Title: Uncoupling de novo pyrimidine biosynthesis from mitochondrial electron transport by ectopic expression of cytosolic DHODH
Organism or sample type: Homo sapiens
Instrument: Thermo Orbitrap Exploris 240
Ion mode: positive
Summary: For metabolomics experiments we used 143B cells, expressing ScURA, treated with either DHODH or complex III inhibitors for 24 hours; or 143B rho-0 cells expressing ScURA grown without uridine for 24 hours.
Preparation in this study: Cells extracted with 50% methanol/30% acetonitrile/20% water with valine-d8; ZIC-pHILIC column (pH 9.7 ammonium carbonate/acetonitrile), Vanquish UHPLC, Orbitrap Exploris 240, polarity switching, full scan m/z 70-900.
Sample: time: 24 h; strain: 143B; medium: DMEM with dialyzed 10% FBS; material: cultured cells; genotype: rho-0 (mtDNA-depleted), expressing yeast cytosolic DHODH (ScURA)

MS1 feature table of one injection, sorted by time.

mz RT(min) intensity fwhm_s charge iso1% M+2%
101.079 0.37 2.9e5 44 - - -
98.060 0.40 6.7e4 40 - - -
169.108 0.43 1.4e5 4 - - -
181.108 0.43 1.2e5 7 - - -
171.124 0.43 7.4e4 4 - - -
85.076 0.57 7.8e5 4 - - -
103.087 0.57 3.2e5 4 - - -
98.071 0.57 2.6e5 4 - - -
85.076 0.63 9.2e5 4 - - -
103.087 0.63 3.7e5 4 - - -
98.071 0.63 3.0e5 4 - - -
124.087 0.63 1.5e5 9 - - -
168.069 0.68 9.1e4 4 - - -
194.085 0.79 6.1e5 4 - - -
217.107 0.82 7.2e4 25 - - -
194.085 0.84 6.0e5 4 - - -
445.165 0.92 8.2e4 32 - - -
194.085 0.93 6.5e5 5 - - -
81.394 1.06 6.7e5 13 - - -
87.400 1.06 5.7e5 16 - - -
790.558 1.06 4.8e5 7 1 58 -
385.274 1.06 3.4e5 6 - - -
339.289 1.06 3.0e5 4 - - -
886.555 1.06 2.9e5 6 1 90 -
520.355 1.06 2.9e5 4 - - -
836.544 1.07 1.1e6 5 1 52 -
788.543 1.07 1.1e6 4 1 41 88
492.324 1.07 9.9e5 9 1 32 -
627.535 1.07 8.4e5 6 - - -
568.457 1.07 7.5e5 6 1 31 -
762.529 1.07 6.7e5 8 1 48 -
577.519 1.07 6.4e5 7 - - -
550.447 1.07 5.8e5 6 - - -
625.519 1.07 5.6e5 6 - - -
812.544 1.07 5.6e5 7 - - -
564.339 1.07 5.5e5 6 2 60 -
880.590 1.07 5.0e5 6 1 43 -
884.544 1.07 4.5e5 6 - - -
586.353 1.07 3.9e5 7 - - -
876.559 1.07 3.8e5 5 - - -
814.559 1.07 3.7e5 4 - - -
630.379 1.07 3.7e5 9 2 81 -
810.528 1.07 2.6e5 5 - - -
708.513 1.09 9.2e5 8 1 47 -
716.524 1.09 9.1e5 14 1 46 -
488.395 1.09 6.9e5 10 - - -
856.586 1.09 6.1e5 13 1 54 -
742.539 1.09 6.0e5 18 - - -
820.585 1.09 5.9e5 17 - - -
854.571 1.09 5.3e5 13 1 58 -
618.400 1.09 4.8e5 9 - - -
532.351 1.09 4.0e5 11 - - -
765.526 1.09 4.0e5 9 - - -
371.101 1.09 4.0e5 10 - - -
608.366 1.09 3.8e5 8 - - -
718.431 1.09 3.3e5 6 - - -
576.378 1.09 2.7e5 6 - - -
602.370 1.09 2.6e5 4 - - -
478.178 1.10 1.1e6 6 - - -
740.523 1.10 1.1e6 14 1 49 -
752.560 1.10 1.0e6 19 1 46 -
821.625 1.10 9.9e5 15 - - -
830.570 1.10 9.7e5 7 1 52 -
626.216 1.10 8.0e5 6 1 38 -
643.406 1.10 7.3e5 13 - - -
709.446 1.10 7.0e5 12 2 79 -
728.523 1.10 6.8e5 13 1 41 -
468.390 1.10 6.0e5 13 - - -
731.459 1.10 5.7e5 9 2 90 -
790.577 1.10 5.5e5 12 - - -
592.373 1.10 4.8e5 8 - - -
819.511 1.10 4.8e5 5 2 83 -
863.636 1.10 4.7e5 14 - - -
882.602 1.10 4.7e5 9 - - -
885.549 1.10 4.7e5 7 - - -
582.037 1.10 4.5e5 8 - - -
662.513 1.10 4.4e5 11 - - -
89.619 1.10 4.4e5 12 - - -
452.337 1.10 4.3e5 13 - - -
552.352 1.10 4.1e5 13 - - -
775.485 1.10 3.9e5 7 - - -
81.619 1.10 3.8e5 14 - - -
652.393 1.10 3.5e5 8 - - -
865.652 1.10 3.4e5 14 - - -
75.609 1.10 3.4e5 11 - - -
520.815 1.10 3.4e5 5 - - -
672.123 1.10 3.2e5 6 - - -
81.171 1.10 3.2e5 12 - - -
494.348 1.10 2.8e5 8 - - -
498.300 1.10 2.8e5 13 - - -
818.570 1.10 2.7e5 14 - - -
859.604 1.10 2.6e5 12 - - -
775.547 1.10 2.5e5 10 - - -
783.610 1.10 2.4e5 12 - - -
636.399 1.10 2.3e5 9 - - -
587.693 1.10 2.0e5 6 - - -
545.460 1.10 2.0e5 6 - - -
794.572 1.12 1.1e6 17 1 44 -
78.504 1.12 1.1e6 6 - - -
184.073 1.12 9.6e5 16 - - -
84.397 1.12 8.9e5 14 - - -
691.547 1.12 7.9e5 16 - - -
778.538 1.12 7.9e5 13 1 64 -
86.952 1.12 7.0e5 13 - - -
687.433 1.12 6.9e5 6 - - -
694.422 1.12 6.4e5 11 2 74 -
82.956 1.12 6.3e5 18 - - -
226.926 1.12 5.9e5 14 - - -
776.580 1.12 5.9e5 12 1 57 -
537.676 1.12 5.7e5 7 3 90 -
780.590 1.12 5.7e5 12 - - -
665.420 1.12 5.6e5 12 2 82 -
478.975 1.12 5.6e5 6 - - -
523.001 1.12 5.6e5 10 3 106 -
665.531 1.12 5.6e5 12 - - -
823.641 1.12 5.4e5 16 - - -
84.733 1.12 5.2e5 14 - - -
797.590 1.12 5.1e5 10 - - -
79.842 1.12 5.0e5 16 - - -
690.458 1.12 4.9e5 10 - - -
786.553 1.12 4.8e5 14 - - -
567.027 1.12 4.7e5 5 - - -
840.646 1.12 4.6e5 13 - - -
78.616 1.12 4.5e5 15 - - -
548.346 1.12 4.3e5 17 - - -
508.326 1.12 4.2e5 7 - - -
190.146 1.12 4.2e5 8 - - -
90.067 1.12 4.1e5 6 - - -
596.378 1.12 4.1e5 7 3 82 -
89.954 1.12 4.0e5 12 - - -
657.113 1.12 3.8e5 6 3 128 -
738.950 1.12 3.7e5 9 - - -
748.550 1.12 3.6e5 16 - - -
642.772 1.12 3.5e5 6 - - -
78.280 1.12 3.4e5 9 - - -
85.399 1.12 3.4e5 13 - - -
444.299 1.12 3.4e5 17 - - -
722.513 1.12 3.2e5 19 - - -
87.064 1.12 3.2e5 12 - - -
183.139 1.12 3.0e5 9 - - -
371.316 1.12 2.9e5 16 - - -
85.843 1.12 2.8e5 12 - - -
81.618 1.12 2.8e5 14 - - -
738.507 1.12 2.8e5 11 - - -
83.068 1.12 2.7e5 14 - - -
87.623 1.12 2.5e5 14 - - -
88.290 1.12 2.4e5 11 - - -
83.064 1.12 2.2e5 10 - - -
84.062 1.12 2.0e5 7 - - -
860.617 1.13 8.4e5 13 1 47 -
504.320 1.13 8.3e5 19 1 31 -
628.383 1.13 8.0e5 9 2 49 -
533.341 1.13 6.7e5 9 - - -
511.327 1.13 6.6e5 10 - - -
672.409 1.13 6.6e5 9 2 86 -
822.602 1.13 6.2e5 11 1 48 -
684.203 1.13 5.9e5 7 - - -
764.522 1.13 5.8e5 11 - - -
753.472 1.13 5.7e5 7 2 65 -
786.563 1.13 3.7e5 11 - - -
799.641 1.13 3.5e5 5 - - -
702.543 1.13 3.4e5 16 - - -
78.175 1.13 3.1e5 20 - - -
676.455 1.13 2.9e5 12 - - -
87.624 1.13 2.5e5 12 - - -
196.651 1.13 2.3e5 9 - - -
90.178 1.13 1.9e5 10 - - -
862.632 1.15 8.9e5 15 - - -
599.380 1.15 8.4e5 9 2 70 -
864.648 1.15 6.3e5 16 - - -
782.607 1.15 5.5e5 14 - - -
555.354 1.15 5.4e5 11 2 74 -
791.579 1.15 4.6e5 13 - - -
750.564 1.15 3.8e5 9 - - -
552.687 1.15 3.8e5 8 - - -
714.543 1.15 3.0e5 11 - - -
796.586 1.16 1.0e6 15 - - -
437.346 1.16 9.2e5 11 - - -
819.610 1.16 8.3e5 17 - - -
424.363 1.16 8.1e5 15 - - -
606.370 1.16 7.3e5 9 2 49 -
730.575 1.16 7.3e5 14 1 47 -
544.457 1.16 7.3e5 13 - - -
577.367 1.16 7.1e5 12 2 56 -
665.460 1.16 6.4e5 13 - - -
650.396 1.16 6.4e5 10 2 50 -
811.669 1.16 6.0e5 7 - - -
532.440 1.16 5.9e5 21 - - -
690.507 1.16 5.8e5 15 - - -
643.908 1.16 5.6e5 9 - - -
650.439 1.16 5.1e5 18 - - -
408.368 1.16 4.5e5 16 - - -
82.952 1.16 4.3e5 16 - - -
562.343 1.16 4.3e5 20 - - -
702.507 1.16 3.7e5 12 - - -
726.534 1.16 3.7e5 11 - - -
764.559 1.16 3.6e5 17 - - -
705.562 1.16 3.6e5 14 - - -
822.564 1.16 3.6e5 11 - - -
816.591 1.16 3.5e5 12 - - -
743.542 1.16 3.4e5 19 - - -
738.543 1.16 3.2e5 16 - - -
479.310 1.16 2.8e5 8 - - -
71.085 1.16 2.6e5 14 - - -
721.558 1.18 1.0e6 14 - - -
751.547 1.18 8.9e5 19 - - -
621.393 1.18 8.6e5 9 2 43 -
689.559 1.18 8.1e5 19 1 42 -
858.601 1.18 6.1e5 13 - - -
680.513 1.18 4.9e5 11 - - -
776.560 1.18 4.5e5 13 1 50 -
694.566 1.18 4.1e5 15 - - -
778.575 1.18 4.0e5 19 - - -
190.148 1.18 4.0e5 13 - - -
824.651 1.18 3.9e5 17 - - -
738.448 1.18 3.9e5 8 - - -
512.416 1.18 3.7e5 9 - - -
706.572 1.18 3.2e5 19 - - -
471.351 1.18 3.1e5 13 - - -
797.498 1.18 3.1e5 7 - - -
540.331 1.18 3.0e5 23 - - -
82.732 1.18 2.6e5 14 - - -
754.574 1.18 2.3e5 10 - - -
822.638 1.20 9.9e5 15 - - -
801.620 1.20 7.7e5 17 - - -
743.578 1.20 6.0e5 16 - - -
685.204 1.20 3.8e5 12 - - -
821.590 1.20 3.3e5 6 - - -
640.405 1.20 2.7e5 6 - - -
416.268 1.21 9.1e5 13 1 21 -
676.547 1.21 6.0e5 20 - - -
721.595 1.21 5.5e5 19 - - -
798.634 1.21 5.4e5 13 - - -
489.314 1.21 5.2e5 16 - - -
584.357 1.21 4.9e5 12 2 66 -
776.608 1.21 4.8e5 19 - - -
511.829 1.21 4.3e5 14 - - -
364.342 1.21 4.2e5 18 - - -
319.284 1.21 3.5e5 11 - - -
774.544 1.21 3.0e5 13 - - -
498.379 1.21 2.6e5 6 - - -
749.585 1.21 2.5e5 7 - - -
336.311 1.23 7.3e5 19 - - -
380.337 1.23 7.0e5 20 - - -
839.636 1.23 6.4e5 16 - - -
488.325 1.23 5.5e5 20 - - -
749.616 1.23 4.9e5 11 - - -
824.617 1.23 3.9e5 16 - - -
297.242 1.23 3.6e5 18 - - -
813.685 1.23 3.6e5 22 - - -
779.578 1.23 3.5e5 6 - - -
466.317 1.23 2.5e5 6 - - -
556.304 1.24 3.8e5 8 - - -
816.640 1.24 3.6e5 18 - - -
400.244 1.24 3.4e5 19 - - -
262.144 1.24 2.8e5 25 - - -
522.319 1.24 2.8e5 15 - - -
558.319 1.24 2.7e5 21 - - -
825.657 1.24 2.6e5 10 - - -
456.332 1.24 2.2e5 8 - - -
880.084 1.26 8.0e5 5 - - -
880.285 1.26 4.2e5 7 - - -
484.327 1.26 3.7e5 8 - - -
350.327 1.26 3.4e5 19 - - -
678.544 1.26 2.6e5 13 - - -
394.353 1.26 2.2e5 13 - - -
698.255 1.26 1.8e5 5 - - -
879.883 1.27 6.0e5 6 - - -
293.175 1.27 5.2e5 17 - - -
451.353 1.27 2.6e5 22 - - -
281.175 1.29 4.5e5 13 - - -
467.301 1.29 4.4e5 11 - - -
442.316 1.29 3.5e5 19 - - -
316.212 1.29 2.9e5 12 - - -
299.258 1.29 2.6e5 19 - - -
404.264 1.29 2.6e5 7 - - -
247.227 1.29 2.3e5 5 - - -
524.299 1.29 2.3e5 7 - - -
437.374 1.29 2.0e5 12 - - -
397.259 1.30 9.9e5 18 - - -
530.288 1.30 9.4e5 20 - - -
508.376 1.30 7.9e5 23 - - -
550.351 1.30 6.7e5 19 - - -
395.243 1.30 4.4e5 17 - - -
705.591 1.30 3.8e5 14 - - -
246.152 1.30 3.1e5 8 - - -
322.238 1.30 2.9e5 20 - - -
165.055 1.30 2.6e5 15 - - -
384.238 1.30 2.3e5 7 - - -
342.264 1.30 2.3e5 11 - - -
470.311 1.30 2.2e5 7 - - -
222.121 1.30 1.9e5 14 - - -
489.816 1.30 1.9e5 6 - - -
299.185 1.30 1.8e5 10 - - -
295.190 1.32 8.7e5 14 - - -
259.190 1.32 6.1e5 15 - - -
295.210 1.32 5.7e5 20 - - -
401.262 1.32 4.8e5 23 - - -
272.186 1.32 4.4e5 16 - - -
267.172 1.32 3.0e5 18 - - -
328.248 1.32 2.9e5 12 - - -
518.317 1.32 2.8e5 20 - - -
434.254 1.32 2.8e5 8 - - -
328.212 1.34 8.2e5 10 - - -
227.200 1.34 4.0e5 17 - - -
312.217 1.34 3.9e5 10 - - -
312.189 1.34 3.1e5 9 - - -
442.280 1.34 3.0e5 9 - - -
269.211 1.34 2.9e5 15 - - -
328.321 1.34 2.4e5 19 - - -
323.185 1.34 2.3e5 17 - - -
326.233 1.34 2.3e5 15 - - -
354.228 1.34 2.1e5 7 - - -
294.243 1.35 1.1e6 17 - - -
277.180 1.35 9.6e5 21 1 20 -
314.269 1.35 7.9e5 14 - - -
249.206 1.35 6.6e5 13 - - -
357.275 1.35 5.8e5 10 - - -
255.159 1.35 5.7e5 9 - - -
299.277 1.35 5.1e5 19 - - -
259.169 1.35 4.6e5 19 - - -
432.238 1.35 3.7e5 18 - - -
239.164 1.35 3.5e5 16 - - -
428.264 1.35 3.5e5 9 - - -
413.254 1.35 3.2e5 15 - - -
554.288 1.35 3.1e5 20 - - -
379.249 1.35 3.1e5 17 - - -
263.237 1.35 3.1e5 14 - - -
251.201 1.35 3.0e5 7 - - -
510.392 1.35 2.9e5 19 - - -
283.190 1.35 2.9e5 17 - - -
203.107 1.35 2.8e5 15 - - -
502.293 1.35 2.7e5 17 - - -
430.280 1.35 2.7e5 11 - - -
429.248 1.35 2.7e5 8 - - -
506.361 1.35 2.5e5 16 - - -
356.243 1.35 2.3e5 10 - - -
277.128 1.35 2.3e5 9 - - -
341.316 1.35 2.2e5 12 - - -
343.169 1.35 2.2e5 20 - - -
359.164 1.35 2.2e5 8 - - -
237.112 1.35 2.1e5 6 - - -
241.216 1.35 2.0e5 10 - - -
254.211 1.35 2.0e5 7 - - -
524.335 1.37 8.2e5 22 1 31 -
480.309 1.37 4.4e5 14 - - -
330.264 1.37 4.0e5 16 - - -
399.358 1.37 3.8e5 16 - - -
279.232 1.37 3.7e5 16 - - -
310.238 1.37 3.6e5 15 - - -
398.262 1.37 2.8e5 19 - - -
235.154 1.37 2.4e5 8 - - -
544.340 1.37 2.3e5 16 - - -
326.305 1.37 2.2e5 18 - - -
211.169 1.37 2.0e5 12 - - -
369.227 1.37 1.9e5 8 - - -
498.346 1.37 1.9e5 12 - - -
326.196 1.37 1.8e5 8 - - -
491.361 1.37 1.7e5 8 - - -
285.133 1.38 6.6e5 18 - - -
267.123 1.38 6.0e5 20 - - -
436.355 1.38 5.1e5 16 - - -
608.385 1.38 2.7e5 13 - - -
254.248 1.38 2.0e5 7 - - -
481.348 1.38 2.0e5 7 - - -
551.354 1.38 2.0e5 9 - - -
237.149 1.38 2.0e5 10 - - -
310.201 1.38 1.9e5 13 - - -
350.290 1.38 1.8e5 12 - - -
380.164 1.40 1.0e6 7 - - -
258.206 1.40 4.7e5 12 - - -
104.107 1.40 4.6e5 7 - - -
195.138 1.40 4.5e5 15 - - -
329.154 1.40 3.1e5 18 - - -
352.133 1.40 2.8e5 7 - - -
344.243 1.40 2.8e5 17 - - -
311.180 1.40 2.6e5 33 - - -
308.222 1.40 2.5e5 13 - - -
225.185 1.40 2.5e5 8 - - -
256.264 1.40 2.4e5 13 - - -
241.180 1.40 2.3e5 13 - - -
223.169 1.40 2.0e5 11 - - -
308.280 1.40 1.8e5 11 - - -
482.361 1.41 1.0e6 18 1 31 -
163.075 1.41 9.9e5 13 - - -
183.078 1.41 9.4e5 9 - - -
278.248 1.41 6.9e5 15 1 27 -
274.201 1.41 5.1e5 8 - - -
343.332 1.41 5.0e5 18 - - -
240.196 1.41 4.2e5 10 - - -
388.184 1.41 4.1e5 17 - - -
292.227 1.41 3.6e5 18 - - -
251.185 1.41 3.4e5 13 - - -
101.060 1.41 3.3e5 13 - - -
191.164 1.41 3.2e5 13 - - -
408.324 1.41 3.2e5 15 - - -
300.217 1.41 2.8e5 14 - - -
290.269 1.41 2.5e5 8 - - -
193.122 1.41 2.4e5 16 - - -
278.212 1.41 2.3e5 21 - - -
